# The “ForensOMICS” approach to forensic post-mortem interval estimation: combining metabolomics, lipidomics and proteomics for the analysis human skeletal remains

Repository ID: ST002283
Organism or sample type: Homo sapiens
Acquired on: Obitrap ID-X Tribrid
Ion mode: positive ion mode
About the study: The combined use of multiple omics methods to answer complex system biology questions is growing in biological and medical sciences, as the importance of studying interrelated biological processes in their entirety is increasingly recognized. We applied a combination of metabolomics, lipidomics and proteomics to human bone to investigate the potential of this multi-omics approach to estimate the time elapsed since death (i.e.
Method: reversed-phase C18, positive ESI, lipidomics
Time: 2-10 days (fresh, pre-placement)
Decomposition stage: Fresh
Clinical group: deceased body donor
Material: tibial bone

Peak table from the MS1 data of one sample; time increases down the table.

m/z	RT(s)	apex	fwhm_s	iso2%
931.6358	399	8.5e5	4	-
584.4372	399	8.3e5	11	-
557.4448	399	8.3e5	17	-
1023.8280	399	8.2e5	10	-
594.9472	399	7.6e5	31	-
513.4194	399	7.5e5	8	-
859.1040	399	7.3e5	10	-
645.4977	399	7.2e5	26	-
982.7037	399	6.9e5	22	-
889.6939	399	6.8e5	7	-
909.6232	399	6.7e5	11	-
902.7107	399	6.5e5	4	-
895.7397	399	5.5e5	5	-
672.4902	399	5.4e5	6	-
901.7130	399	5.3e5	20	-
577.7447	400	2.0e6	9	-
778.5482	400	1.6e6	5	-
524.3751	400	1.2e6	15	-
811.6858	400	1.1e6	7	-
539.3846	400	1.1e6	7	-
646.9707	400	7.6e5	16	-
627.4371	400	7.0e5	6	-
537.6773	400	6.7e5	33	-
581.7033	400	6.3e5	5	-
363.3113	400	5.7e5	14	-
567.0277	400	5.5e5	7	-
548.3940	401	2.6e6	31	-
513.3877	401	2.6e6	13	-
534.0530	401	1.9e6	8	-
621.7708	401	1.9e6	11	-
550.4198	401	1.6e6	5	-
580.4300	401	1.5e6	5	-
563.7379	401	1.4e6	19	-
483.8793	401	1.3e6	7	-
638.9735	401	1.2e6	14	-
452.3955	401	1.2e6	7	-
422.3850	401	1.1e6	7	-
651.7909	401	9.1e5	9	-
703.5380	401	8.9e5	9	-
378.3590	401	8.8e5	7	-
